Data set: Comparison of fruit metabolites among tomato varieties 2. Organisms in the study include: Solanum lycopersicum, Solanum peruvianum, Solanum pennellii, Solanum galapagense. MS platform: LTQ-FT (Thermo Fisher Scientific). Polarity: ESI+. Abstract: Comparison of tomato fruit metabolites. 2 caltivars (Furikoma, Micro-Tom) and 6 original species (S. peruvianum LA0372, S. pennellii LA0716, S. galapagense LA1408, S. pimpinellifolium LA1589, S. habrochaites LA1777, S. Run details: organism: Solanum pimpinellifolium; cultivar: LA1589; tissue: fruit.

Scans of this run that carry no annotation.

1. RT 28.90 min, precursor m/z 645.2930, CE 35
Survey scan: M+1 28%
299.2278[2] 448.2241[4] 460.1766[2] 477.0876[2] 480.2065[2]
490.0831[6] 492.2716[2] 522.2209[9] 595.1776[4] 613.1690[100]
627.2125[1]

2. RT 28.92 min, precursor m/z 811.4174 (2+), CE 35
308.1971[2] 666.2846[13] 666.9854[2] 680.3763[58] 681.3741[4]
723.0159[15] 728.4362[3] 736.8935[100] 737.8945[3] 788.5224[19]
793.6772[8] 801.7585[2] 994.3345[3] 995.4905[3] 1065.4495[2]
1066.5000[6] 1164.5463[7] 1165.5724[13] 1166.5540[4] 1221.4563[4]
1222.4812[6] 1223.5901[2]

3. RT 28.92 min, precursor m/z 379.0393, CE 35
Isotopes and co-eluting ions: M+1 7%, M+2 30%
310.0303[39] 310.9612[100]

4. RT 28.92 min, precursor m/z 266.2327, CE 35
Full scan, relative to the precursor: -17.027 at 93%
119.0509[2] 138.0892[3] 149.0897[2] 166.0848[9] 167.0863[8]
174.0618[7] 195.1867[3] 196.0791[2] 202.0102[61] 202.9702[2]
206.8564[1] 220.0296[1] 222.1176[2] 223.0720[4] 225.1488[1]
238.0825[100] 239.1207[5] 248.2938[9] 249.2234[38] 250.0594[2]
257.1673[7] 257.8313[4]

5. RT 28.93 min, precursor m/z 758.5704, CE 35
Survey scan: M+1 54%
281.2035[19] 299.1193[8] 396.1927[12] 475.9012[22] 478.2056[30]
502.4485[56] 529.6319[10] 558.9625[41] 578.1804[9] 596.4546[100]
597.8016[21] 600.2816[11] 607.8188[8] 633.3907[39] 646.3502[15]
651.5453[25] 662.5926[18] 680.3976[18] 696.8300[35] 711.5804[33]
714.3273[14] 740.4979[58]

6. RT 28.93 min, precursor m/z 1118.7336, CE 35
502.3136[52] 666.2626[19] 717.4407[30] 794.4664[50] 802.4064[15]
806.3428[100] 923.4578[92] 955.0742[14] 1018.6575[33] 1037.2644[96]
1060.4529[19] 1100.1121[20] 1100.7366[29]

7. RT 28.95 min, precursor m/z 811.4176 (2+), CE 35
665.9803[8] 666.6177[13] 679.7798[12] 680.4594[51] 681.4066[4]
723.0124[18] 727.8396[3] 736.7889[100] 737.4976[33] 788.4621[19]
789.5007[4] 793.7586[9] 794.6804[3] 802.0361[5] 994.3207[4]
995.4490[6] 1065.4933[7] 1066.5083[8] 1164.5375[9] 1165.5109[17]
1166.5007[7] 1222.5358[8]

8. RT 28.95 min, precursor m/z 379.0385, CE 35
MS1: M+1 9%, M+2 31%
310.0068[30] 310.9985[100]

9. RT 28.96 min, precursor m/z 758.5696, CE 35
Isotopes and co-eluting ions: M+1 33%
245.1147[20] 248.9869[27] 253.0672[20] 281.0327[27] 480.5472[18]
496.3115[74] 502.3290[17] 514.8699[15] 540.2908[19] 568.1018[18]
578.2469[38] 595.7086[22] 596.3263[100] 601.2604[27] 650.3964[26]
677.3844[39] 686.3619[18] 695.1836[35] 712.3357[50] 722.5244[17]
728.2936[32] 740.0667[47]

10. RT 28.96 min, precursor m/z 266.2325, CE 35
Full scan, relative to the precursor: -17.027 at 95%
165.9904[5] 167.1156[8] 174.0431[11] 195.0578[2] 202.0112[50]
219.8717[1] 221.2560[1] 222.2819[2] 223.1242[3] 225.0919[3]
229.1261[1] 230.1407[4] 238.0288[100] 239.1762[3] 249.2409[65]
257.1256[7] 257.7917[8]

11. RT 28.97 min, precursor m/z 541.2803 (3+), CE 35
453.9674[1] 456.2903[1] 482.0965[2] 491.3065[13] 497.7533[3]
509.7697[9] 525.3878[4] 526.0667[3] 582.6791[2] 626.3104[2]
679.8126[3] 680.5051[2] 736.5042[100] 737.4526[2] 808.5641[1]
1221.6377[1]

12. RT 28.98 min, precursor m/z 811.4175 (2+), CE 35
308.2625[4] 666.1582[10] 666.9560[5] 671.5749[3] 680.3055[51]
681.0262[11] 722.8388[10] 723.5522[5] 728.3925[4] 736.4667[25]
737.1508[100] 788.3732[17] 789.1113[5] 793.5649[10] 802.2078[5]
995.4752[4] 1066.3909[6] 1164.5028[7] 1165.5056[19] 1166.4591[5]
1221.4463[4] 1222.6071[8]
